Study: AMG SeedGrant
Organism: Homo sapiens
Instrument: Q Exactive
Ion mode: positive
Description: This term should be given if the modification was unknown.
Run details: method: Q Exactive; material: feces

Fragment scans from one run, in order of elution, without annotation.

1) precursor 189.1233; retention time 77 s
75.0559  65 | 86.0970  777 | 132.1020  999 | 143.1179  994 | 165.9818  21 | 171.1128  25 | 189.1234  108

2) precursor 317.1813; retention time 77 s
86.0970  323 | 129.1024  167 | 141.0659  146 | 158.0923  416 | 169.0608  165 | 186.0873  999 | 200.1391  661 | 203.1390  177 | 228.1340  347 | 237.0532  264 | 283.1286  171 | 299.1713  113 | 300.1564  129 | 317.1816  288

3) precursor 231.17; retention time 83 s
86.0970  999 | 118.0865  20 | 129.1023  32 | 185.1647  28 | 231.1703  146

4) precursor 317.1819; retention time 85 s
86.0971  199 | 129.1026  196 | 141.0658  184 | 158.0925  480 | 169.0611  165 | 186.0873  999 | 200.1384  142 | 203.1384  140 | 237.0529  142 | 254.1494  159 | 283.1306  149 | 299.1701  149 | 300.1552  142 | 317.1795  213

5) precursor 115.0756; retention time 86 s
97.0652  776 | 115.0756  999

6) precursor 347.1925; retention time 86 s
86.0969  244 | 105.0660  114 | 129.1027  213 | 132.1021  265 | 143.0812  117 | 171.0761  126 | 188.1032  341 | 216.0977  999 | 233.1489  101 | 243.1344  105 | 287.0588  64 | 329.1815  720 | 330.1646  306 | 347.1915  279

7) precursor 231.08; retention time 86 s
86.0970  999 | 118.0864  26 | 185.1649  25 | 231.0838  343

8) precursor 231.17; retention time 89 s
86.0970  999 | 118.0864  20 | 185.1648  27 | 231.1703  139

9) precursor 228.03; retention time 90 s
90.9481  99 | 108.9586  62 | 111.9846  145 | 113.9640  210 | 129.1018  102 | 131.9742  70 | 168.0655  57 | 187.0051  999 | 203.0005  110 | 205.0156  631 | 210.0208  251 | 210.0760  63 | 221.0105  66 | 228.0315  532

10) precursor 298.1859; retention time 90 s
87.0446  42 | 89.0603  60 | 103.0393  215 | 121.0859  86 | 131.0699  57 | 133.0859  168 | 147.0653  59 | 207.1226  243 | 235.1174  408 | 253.1279  999 | 280.1646  81 | 298.1847  354

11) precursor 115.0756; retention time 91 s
92.0243  15 | 97.0652  739 | 115.0756  999

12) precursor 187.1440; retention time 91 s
86.0970  476 | 105.9349  23 | 128.1071  683 | 128.9508  29 | 145.1335  999 | 163.9400  62 | 169.1335  52 | 181.9505  35 | 187.1439  447

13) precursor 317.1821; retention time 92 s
86.0968  219 | 129.1026  95 | 132.1018  208 | 141.0654  224 | 158.0924  609 | 169.0608  127 | 186.0872  999 | 203.0226  113 | 203.1391  151 | 254.1491  160 | 283.1273  175 | 299.1703  277 | 300.1549  188 | 317.1818  195

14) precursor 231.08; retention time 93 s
86.0970  999 | 118.0864  27 | 185.1648  27 | 231.0838  253

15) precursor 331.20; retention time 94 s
86.0970  419 | 132.1019  331 | 154.0978  55 | 155.0822  84 | 169.0978  88 | 182.0926  164 | 186.1237  999 | 200.1027  236 | 214.1184  665 | 242.1501  90 | 251.0698  152 | 313.1868  377 | 314.1710  147 | 331.1987  192

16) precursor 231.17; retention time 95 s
86.0970  999 | 118.0864  31 | 185.1647  29 | 231.1706  138

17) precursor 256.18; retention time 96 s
89.0602  470 | 133.0859  487 | 151.0964  42 | 177.1118  105 | 195.1221  40 | 228.1818  28 | 239.1486  999

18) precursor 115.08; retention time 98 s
87.0446  50 | 90.9482  144 | 91.9486  117 | 91.9997  24 | 95.0497  44 | 97.0289  31 | 97.0652  999 | 108.9587  30 | 109.9586  37 | 113.0597  40

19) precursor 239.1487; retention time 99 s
89.0602  999 | 133.0860  624 | 151.0964  56 | 177.1120  74 | 195.1224  40 | 239.1487  203

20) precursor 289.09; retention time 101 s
78.8758  5 | 129.1018  6 | 195.8511  6 | 231.0831  39 | 266.0496  8 | 271.1071  22 | 289.0895  999

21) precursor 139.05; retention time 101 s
79.9494  55 | 91.0233  139 | 100.0285  39 | 104.0310  200 | 113.0362  350 | 115.9703  345 | 116.9722  59 | 117.0386  126 | 119.0016  99 | 121.0286  34 | 126.0438  999 | 135.0491  57 | 137.0122  61 | 139.0515  652

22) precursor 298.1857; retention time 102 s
87.0446  33 | 89.0603  55 | 103.0393  169 | 121.0861  66 | 131.0702  63 | 133.0860  124 | 147.0652  51 | 207.1226  237 | 235.1178  180 | 253.1279  999 | 298.1858  188

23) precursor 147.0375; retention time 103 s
84.0813  999 | 84.9602  99 | 112.0172  209 | 116.9635  196 | 121.0226  52 | 123.9646  183 | 124.0148  103 | 125.0247  257 | 128.9507  174 | 130.0499  49 | 130.0862  619 | 134.0300  90 | 134.9740  178 | 147.0374  133

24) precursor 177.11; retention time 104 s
88.9691  95 | 89.0602  999 | 107.9510  34 | 114.9718  130 | 120.0811  49 | 125.9611  127 | 128.9509  648 | 133.0860  34 | 135.9455  215 | 146.9614  386 | 149.0232  198 | 153.9562  174 | 158.9613  169 | 177.1122  170

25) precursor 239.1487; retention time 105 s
89.0602  999 | 133.0860  628 | 151.0965  48 | 177.1122  72 | 195.1225  37 | 239.1488  210

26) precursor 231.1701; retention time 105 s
86.0970  999 | 118.0867  38 | 132.1019  137 | 185.1647  123 | 231.1700  307

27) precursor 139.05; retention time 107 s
82.0182  22 | 91.0233  131 | 100.0286  44 | 100.9912  41 | 104.0310  249 | 113.0362  379 | 115.9703  154 | 117.0386  141 | 119.0018  102 | 121.0287  21 | 126.0439  999 | 135.0491  74 | 137.0122  62 | 139.0515  825

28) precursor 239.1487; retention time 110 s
89.0602  999 | 133.0860  640 | 151.0964  51 | 177.1119  72 | 195.1220  33 | 239.1488  195

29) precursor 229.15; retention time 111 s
86.0970  468 | 116.0709  999

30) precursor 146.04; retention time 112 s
86.0971  50 | 91.0232  96 | 104.0310  260 | 113.0362  327 | 117.0386  210 | 118.0653  243 | 118.9675  38 | 119.0019  40 | 120.0259  57 | 126.0439  999 | 133.0184  62 | 133.0334  420 | 135.0492  53 | 146.0412  589

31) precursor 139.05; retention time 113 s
82.0181  32 | 91.0232  121 | 100.0283  51 | 100.9914  39 | 104.0310  243 | 113.0362  362 | 115.9703  181 | 117.0386  152 | 119.0018  97 | 121.0285  21 | 126.0439  999 | 135.0490  53 | 137.0121  62 | 139.0515  735

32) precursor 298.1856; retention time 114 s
87.0445  30 | 89.0602  69 | 103.0393  183 | 121.0861  68 | 131.0704  54 | 133.0860  127 | 147.0649  43 | 151.0962  26 | 207.1226  239 | 235.1174  175 | 253.1279  999 | 298.1857  222

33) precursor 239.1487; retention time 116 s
89.0602  999 | 133.0860  650 | 151.0965  45 | 177.1122  82 | 195.1225  34 | 239.1487  213

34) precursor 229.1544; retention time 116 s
86.0969  450 | 116.0708  999 | 229.1545  279

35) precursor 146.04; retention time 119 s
86.0971  44 | 91.0234  76 | 104.0310  194 | 113.0362  320 | 117.0384  173 | 118.0653  177 | 118.9673  99 | 119.9752  44 | 120.0256  52 | 126.0438  999 | 133.0169  52 | 133.0335  338 | 135.0488  82 | 146.0412  542

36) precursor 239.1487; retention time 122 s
89.0602  999 | 133.0860  668 | 151.0963  44 | 177.1119  81 | 195.1226  43 | 239.1487  207

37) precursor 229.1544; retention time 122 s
86.0970  452 | 116.0709  999 | 229.1547  289

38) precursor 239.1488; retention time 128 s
89.0602  999 | 107.0705  27 | 133.0860  629 | 151.0966  57 | 177.1123  71 | 195.1230  43 | 239.1486  213

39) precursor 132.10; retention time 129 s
86.0970  999 | 90.9036  24 | 90.9482  112 | 99.0036  30 | 108.9587  28 | 113.9639  232 | 122.0194  71 | 132.1019  47

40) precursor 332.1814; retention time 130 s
86.0968  259 | 102.0551  150 | 132.1020  348 | 155.0810  183 | 173.0919  622 | 183.0759  60 | 187.1077  133 | 199.1803  117 | 201.0868  999 | 215.1027  101 | 227.1750  63 | 243.1339  93 | 314.1707  68 | 332.1798  87

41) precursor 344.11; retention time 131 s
87.0446  373 | 157.0869  35 | 175.0964  389 | 181.0860  108 | 205.0858  48 | 221.1044  51 | 225.0583  33 | 237.0578  999 | 263.1487  345 | 281.1589  50 | 309.1538  39 | 326.1053  192 | 326.2160  125 | 327.2014  32

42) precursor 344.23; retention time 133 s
87.0446  287 | 175.0965  265 | 181.0859  99 | 205.0856  55 | 206.0940  27 | 221.1047  68 | 225.0572  35 | 237.0579  999 | 263.1487  277 | 281.1598  39 | 309.1534  27 | 326.1056  162 | 326.2169  85 | 344.2274  179

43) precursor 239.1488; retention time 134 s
89.0603  999 | 107.0704  26 | 133.0860  650 | 151.0965  60 | 177.1121  77 | 195.1226  44 | 239.1488  195

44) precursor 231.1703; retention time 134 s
84.0815  15 | 86.0970  663 | 115.0871  18 | 118.0866  15 | 129.1022  46 | 132.1020  633 | 185.1649  301 | 213.1596  18 | 231.1704  999

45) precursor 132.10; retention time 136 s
86.0970  999 | 90.9482  141 | 99.0037  46 | 113.9640  264 | 122.0194  96 | 132.1015  63

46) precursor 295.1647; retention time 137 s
86.0970  999 | 120.0812  45 | 136.0760  48 | 165.0548  37 | 166.0865  61 | 182.0811  201 | 231.1131  37 | 249.1597  21 | 277.1172  97 | 295.1650  379

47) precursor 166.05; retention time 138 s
95.0496  105 | 120.0810  147 | 138.0549  999 | 142.9669  66 | 166.0498  89

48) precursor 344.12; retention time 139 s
87.0446  295 | 89.0603  35 | 175.0964  283 | 181.0859  114 | 205.0858  40 | 221.1050  54 | 225.0575  25 | 237.0579  999 | 263.1486  268 | 281.1589  36 | 326.1053  189 | 326.2170  84 | 327.2019  24 | 344.1184  37

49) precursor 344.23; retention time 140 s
87.0446  430 | 89.0603  48 | 131.0703  41 | 175.0964  425 | 181.0859  114 | 205.0865  55 | 221.1050  48 | 237.0578  999 | 263.1487  403 | 281.1589  55 | 326.1055  210 | 326.2165  119 | 327.1648  57 | 344.2281  235

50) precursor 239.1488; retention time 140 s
89.0602  999 | 107.0708  23 | 133.0860  612 | 151.0965  40 | 177.1119  82 | 195.1231  49 | 239.1485  203

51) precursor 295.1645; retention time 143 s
84.0449  85 | 86.0970  808 | 120.0810  659 | 130.0499  71 | 136.0757  491 | 165.0545  38 | 166.0862  999 | 182.0814  145 | 186.0911  45 | 232.0970  75 | 249.1310  64 | 249.1593  64 | 278.1043  102 | 295.1655  319

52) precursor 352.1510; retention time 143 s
84.0450  56 | 86.0968  38 | 102.0556  43 | 120.0808  356 | 124.0396  47 | 141.0658  289 | 143.1176  184 | 159.0763  610 | 166.0863  999 | 171.1130  159 | 182.0809  66 | 187.0715  935 | 237.1355  42 | 334.1403  54

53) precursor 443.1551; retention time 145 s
215.1394  73 | 349.1830  992 | 379.1935  186 | 443.1552  999

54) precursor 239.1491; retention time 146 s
89.0602  999 | 107.0707  24 | 133.0860  635 | 151.0966  66 | 177.1125  70 | 195.1225  39 | 239.1486  177

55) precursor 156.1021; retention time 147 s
93.0703  21 | 95.0860  268 | 97.0652  69 | 98.0967  23 | 110.0604  104 | 110.0715  92 | 110.0967  50 | 111.0808  61 | 114.9663  16 | 126.0912  110 | 128.1073  24 | 138.0912  199 | 139.0754  174 | 156.1019  999

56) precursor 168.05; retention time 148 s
83.0247  32 | 104.0311  33 | 113.0363  36 | 116.9663  71 | 117.0389  55 | 126.0439  315 | 133.0333  33 | 135.0492  23 | 139.0516  999 | 139.9822  65 | 144.9612  22 | 146.0411  195 | 148.0569  173 | 155.0463  70

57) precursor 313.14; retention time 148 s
103.0394  74 | 193.0966  71 | 208.0971  120 | 218.0805  81 | 235.1081  222 | 236.0917  999 | 250.1076  153 | 253.1180  440 | 260.0915  498 | 277.1176  141 | 278.1021  864 | 295.1276  73 | 296.1129  134 | 313.1390  277

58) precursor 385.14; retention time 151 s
158.0271  50 | 181.0858  749 | 194.0395  48 | 196.0553  44 | 203.0483  51 | 221.1045  68 | 222.1121  101 | 225.0578  177 | 227.0735  169 | 237.0579  999 | 264.1227  81 | 314.1053  261 | 326.1054  711 | 385.1425  897

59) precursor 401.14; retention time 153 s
86.0971  29 | 175.0756  31 | 176.0832  29 | 187.1073  40 | 191.0703  70 | 206.0938  349 | 207.1015  954 | 217.1187  93 | 222.1127  74 | 229.1547  582 | 237.0577  205 | 265.1307  999 | 266.1384  324 | 401.1369  39

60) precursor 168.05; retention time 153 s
104.0310  31 | 113.0364  58 | 116.9660  32 | 117.0385  53 | 126.0439  415 | 133.0334  28 | 135.0491  32 | 139.0516  999 | 139.9817  22 | 146.0411  194 | 148.0568  243 | 155.0463  85 | 163.0277  32

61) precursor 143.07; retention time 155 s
79.0185  49 | 79.0548  74 | 83.0861  63 | 85.0654  48 | 97.0653  999 | 97.1016  45 | 101.0601  40 | 107.0855  57 | 114.9659  39 | 115.0756  426 | 120.0238  192 | 125.0598  263 | 125.0963  49 | 143.0704  291

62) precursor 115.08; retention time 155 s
79.0550  23 | 80.0580  23 | 90.9483  67 | 91.9483  25 | 97.0652  999

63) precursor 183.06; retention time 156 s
90.9482  51 | 105.0339  64 | 113.9639  999 | 131.9743  383 | 137.0596  38 | 137.0963  20 | 141.9587  291 | 154.0272  34 | 155.9749  64 | 159.9691  365 | 165.0739  51 | 165.0903  43 | 177.9562  52 | 183.0630  253

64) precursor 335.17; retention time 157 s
233.0693  21 | 251.0796  14 | 303.1411  422 | 317.1208  12 | 335.1671  999

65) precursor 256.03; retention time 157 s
89.0603  101 | 133.0859  82 | 152.9995  105 | 168.9945  87 | 171.0101  214 | 187.0052  71 | 189.0208  247 | 212.0366  364 | 215.0000  34 | 228.1809  62 | 233.0106  999 | 239.1480  161 | 251.0209  180 | 256.0263  417

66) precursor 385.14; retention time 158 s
158.0272  44 | 181.0858  766 | 205.0862  43 | 215.1388  152 | 221.1045  82 | 222.1124  117 | 225.0577  162 | 227.0735  195 | 237.0578  999 | 264.1225  79 | 280.1004  44 | 314.1052  243 | 326.1055  688 | 385.1437  856

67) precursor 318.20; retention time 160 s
86.0970  120 | 87.0557  27 | 114.0917  25 | 132.1019  109 | 159.1127  999 | 173.1284  533 | 187.1076  674 | 201.1232  322 | 231.1705  26 | 260.1178  23 | 318.2032  38

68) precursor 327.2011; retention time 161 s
87.0445  23 | 89.0602  999 | 133.0859  928 | 177.1120  263 | 221.1382  42 | 239.1485  55 | 283.1750  48 | 327.2009  498

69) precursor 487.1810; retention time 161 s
86.0971  35 | 89.0598  22 | 204.0863  27 | 215.1396  40 | 216.1413  38 | 228.1327  24 | 229.1539  246 | 393.2090  966 | 407.1872  97 | 423.1696  25 | 423.2194  196 | 487.1808  999

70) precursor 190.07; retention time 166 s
126.0439  71 | 139.0516  303 | 144.1020  27 | 146.0411  41 | 148.0569  49 | 152.0594  84 | 161.0647  941 | 168.0543  143 | 190.0674  999

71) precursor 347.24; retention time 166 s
89.0602  278 | 90.0636  149 | 91.0642  89 | 133.0859  224 | 134.0893  165 | 135.0903  122 | 136.0935  63 | 178.1151  61 | 183.0777  282 | 184.0805  73 | 187.1078  67 | 188.1112  83 | 216.1059  58 | 330.2092  999

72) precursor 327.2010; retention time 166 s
87.0445  21 | 89.0602  999 | 133.0860  927 | 177.1121  266 | 221.1383  39 | 239.1485  61 | 283.1744  53 | 327.2009  542

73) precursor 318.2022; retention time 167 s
86.0969  108 | 87.0559  43 | 114.0915  29 | 118.0865  29 | 132.1019  78 | 159.1128  999 | 173.1284  543 | 187.1077  730 | 201.1233  376 | 231.1701  38

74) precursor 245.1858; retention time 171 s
86.0970  999 | 132.1021  35 | 199.1803  26 | 245.1859  146

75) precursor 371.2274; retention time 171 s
87.0446  37 | 89.0602  999 | 131.0704  23 | 133.0860  957 | 177.1120  332 | 221.1381  49 | 239.1485  25 | 283.1749  52 | 327.2009  49 | 371.2272  454

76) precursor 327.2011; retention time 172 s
89.0602  999 | 133.0860  908 | 177.1120  268 | 221.1384  49 | 239.1487  57 | 283.1746  58 | 327.2009  521

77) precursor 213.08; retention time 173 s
89.0602  167 | 116.9662  46 | 125.0247  40 | 138.0324  974 | 147.0376  552 | 149.0962  33 | 160.0455  853 | 169.0508  150 | 179.0002  79 | 182.0587  549 | 191.0638  544 | 204.0703  108 | 205.0155  180 | 213.0769  999

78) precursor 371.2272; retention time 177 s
87.0446  38 | 89.0602  999 | 133.0860  996 | 177.1120  350 | 221.1388  55 | 239.1489  25 | 283.1741  63 | 327.2018  43 | 371.2272  466

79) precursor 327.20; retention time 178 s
87.0447  25 | 89.0602  999 | 133.0860  983 | 177.1121  273 | 221.1384  40 | 239.1488  53 | 283.1744  58 | 327.2010  544

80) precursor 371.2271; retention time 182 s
87.0446  38 | 89.0602  999 | 133.0860  900 | 177.1120  326 | 221.1380  50 | 283.1752  43 | 327.2015  46 | 371.2272  405

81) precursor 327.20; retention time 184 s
87.0445  23 | 89.0602  999 | 133.0860  935 | 142.0862  23 | 177.1120  274 | 182.0807  23 | 221.1383  46 | 239.1488  54 | 283.1746  53 | 327.2010  513

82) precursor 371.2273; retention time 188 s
87.0446  36 | 89.0602  999 | 131.0705  23 | 133.0860  963 | 177.1121  368 | 221.1386  51 | 239.1488  24 | 283.1749  60 | 327.2005  49 | 371.2272  449

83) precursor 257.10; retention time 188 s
89.0602  143 | 133.0859  21 | 138.0324  401 | 147.0377  200 | 160.0455  591 | 179.0000  23 | 182.0587  551 | 204.0717  370 | 205.0159  52 | 213.0773  32 | 226.0846  130 | 235.0900  191 | 249.0418  49 | 257.1031  999

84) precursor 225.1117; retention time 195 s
91.0547  91 | 107.0859  38 | 117.0701  72 | 119.0857  999 | 125.0598  75 | 133.1012  254 | 137.0961  301 | 147.0804  102 | 161.0960  531 | 163.1116  43 | 165.0910  697 | 179.1065  964 | 189.0909  168 | 207.1012  121

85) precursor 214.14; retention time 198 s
83.0861  151 | 126.0915  999 | 196.1331  193 | 214.1436  241

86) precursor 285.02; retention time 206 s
92.0499  68 | 108.0447  116 | 130.0167  22 | 156.0112  999 | 285.0204  375

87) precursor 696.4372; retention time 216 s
87.0446  163 | 89.0602  999 | 131.0704  74 | 133.0860  982 | 175.0967  77 | 177.1121  384 | 221.1380  94 | 265.1650  33 | 283.1750  42 | 309.1905  40 | 353.2160  32 | 635.3831  33 | 679.4106  507 | 696.4374  491

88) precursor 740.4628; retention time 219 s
87.0446  191 | 89.0602  999 | 131.0703  78 | 133.0860  914 | 175.0964  66 | 177.1121  347 | 221.1378  100 | 265.1645  35 | 283.1754  33 | 309.1910  33 | 353.2166  41 | 397.2433  28 | 723.4366  351 | 740.4632  392

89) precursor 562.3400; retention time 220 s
87.0446  999 | 89.0602  235 | 131.0704  55 | 133.0859  225 | 177.1121  96 | 219.1223  83 | 545.3165  205 | 562.3438  188

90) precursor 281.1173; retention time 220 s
86.0970  7 | 107.0495  177 | 133.0648  102 | 145.0647  32 | 159.0804  9 | 161.0594  42 | 175.0753  6 | 187.0752  122 | 235.1111  9 | 237.0900  11 | 239.1065  32 | 253.1229  7 | 263.1065  112 | 281.1170  999

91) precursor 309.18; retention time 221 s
83.0861  99 | 86.0969  23 | 117.0549  24 | 126.0915  715 | 166.0862  329 | 184.0968  242 | 291.1700  999 | 309.1810  296
